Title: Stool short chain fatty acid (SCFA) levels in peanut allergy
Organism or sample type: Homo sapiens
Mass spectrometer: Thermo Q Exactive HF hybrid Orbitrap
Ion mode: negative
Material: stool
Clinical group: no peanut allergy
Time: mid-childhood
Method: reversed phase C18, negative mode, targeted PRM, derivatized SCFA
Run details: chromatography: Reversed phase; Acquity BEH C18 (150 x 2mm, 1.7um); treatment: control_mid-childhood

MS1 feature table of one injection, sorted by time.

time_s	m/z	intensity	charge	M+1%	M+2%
280	194.0452	1.2e4	-	-	-
281	218.9456	2.3e4	-	-	-
281	328.9040	1.2e4	-	-	-
281	267.1002	1.2e4	-	-	-
281	186.9289	4.1e4	-	-	-
281	188.0227	3.0e4	-	-	-
281	174.9964	1.0e4	-	-	-
281	178.9037	1.0e4	-	-	-
281	243.0735	1.8e4	-	-	-
281	314.1010	1.3e4	-	-	-
281	206.1043	1.2e4	-	-	-
281	206.0759	1.0e4	-	-	-
282	270.0847	1.2e4	-	-	-
282	233.1043	1.1e4	-	-	-
282	217.9616	2.4e4	-	-	-
282	198.9968	1.9e4	-	-	-
282	280.0689	1.6e4	-	-	-
282	470.2525	1.3e4	-	-	-
282	170.8325	1.1e4	-	-	-
282	267.8482	1.3e4	-	-	-
282	246.9420	1.2e4	-	-	-
282	265.0582	1.1e4	-	-	-
283	204.0886	4.8e4	-	-	-
283	224.0787	2.4e4	-	-	-
283	217.0841	2.3e4	-	-	-
283	198.0879	2.0e4	-	-	-
283	151.0116	1.7e4	-	-	-
283	229.9158	1.7e4	-	-	-
283	222.0882	1.6e4	-	-	-
283	199.0833	1.4e4	-	-	-
283	249.0740	1.3e4	-	-	-
283	288.1104	1.2e4	-	-	-
283	204.0355	1.1e4	-	-	-
283	218.0680	6.1e4	-	-	-
283	220.0837	5.9e4	-	-	-
283	188.0572	5.8e4	-	-	-
283	207.0883	5.8e4	-	-	-
283	160.0620	5.7e4	-	-	-
283	201.0777	5.5e4	-	-	-
283	156.0406	5.3e4	-	-	-
283	180.0772	5.3e4	-	-	-
283	156.9746	5.3e4	-	-	-
283	176.0571	5.1e4	-	-	-
283	200.0672	5.1e4	-	-	-
283	235.0835	5.0e4	-	-	-
283	206.0679	4.9e4	-	-	-
283	236.0788	4.7e4	-	-	-
283	228.0889	4.5e4	-	-	-
283	248.0789	4.4e4	-	-	-
283	190.0617	4.4e4	-	-	-
283	244.0839	4.3e4	-	-	-
283	178.0727	4.3e4	-	-	-
283	200.9648	4.1e4	-	-	-
283	195.0519	3.8e4	-	-	-
283	211.0833	3.8e4	-	-	-
283	214.0830	3.7e4	-	-	-
283	250.0946	3.7e4	-	-	-
283	260.0790	3.6e4	-	-	-
283	241.0843	3.6e4	-	-	-
283	188.9123	3.5e4	-	-	-
283	246.0996	3.5e4	-	-	-
283	234.0995	3.4e4	-	-	-
283	184.0277	3.3e4	-	-	-
283	158.0464	3.2e4	-	-	-
283	259.0950	3.2e4	-	-	-
283	192.0773	3.2e4	-	-	-
283	289.1057	3.1e4	-	-	-
283	199.0621	3.1e4	-	-	-
283	229.0841	3.0e4	-	-	-
283	172.0509	3.0e4	-	-	-
283	275.0901	2.9e4	-	-	-
283	274.0949	2.9e4	-	-	-
283	227.0785	2.8e4	-	-	-
283	222.0629	2.8e4	-	-	-
283	271.0951	2.8e4	-	-	-
283	208.0836	2.7e4	-	-	-
283	247.0948	2.7e4	-	-	-
283	245.0791	2.6e4	-	-	-
283	254.0896	2.6e4	-	-	-
283	253.0943	2.6e4	-	-	-
283	255.0736	2.5e4	-	-	-
283	257.0792	2.4e4	-	-	-
283	213.0626	2.4e4	-	-	-
283	192.0520	2.4e4	-	-	-
283	290.0898	2.3e4	-	-	-
283	280.1053	2.3e4	-	-	-
283	238.0945	2.3e4	-	-	-
283	218.1045	2.3e4	-	-	-
283	273.1108	2.2e4	-	-	-
283	276.1103	2.2e4	-	-	-
283	169.0723	2.0e4	-	-	-
283	241.0942	2.0e4	-	-	-
283	213.0779	2.0e4	-	-	-
283	183.0404	1.9e4	-	-	-
283	317.1005	1.9e4	-	-	-
283	264.1105	1.9e4	-	-	-
283	215.0338	1.9e4	-	-	-
283	261.1106	1.8e4	-	-	-
283	212.0574	1.8e4	-	-	-
283	261.0741	1.8e4	-	-	-
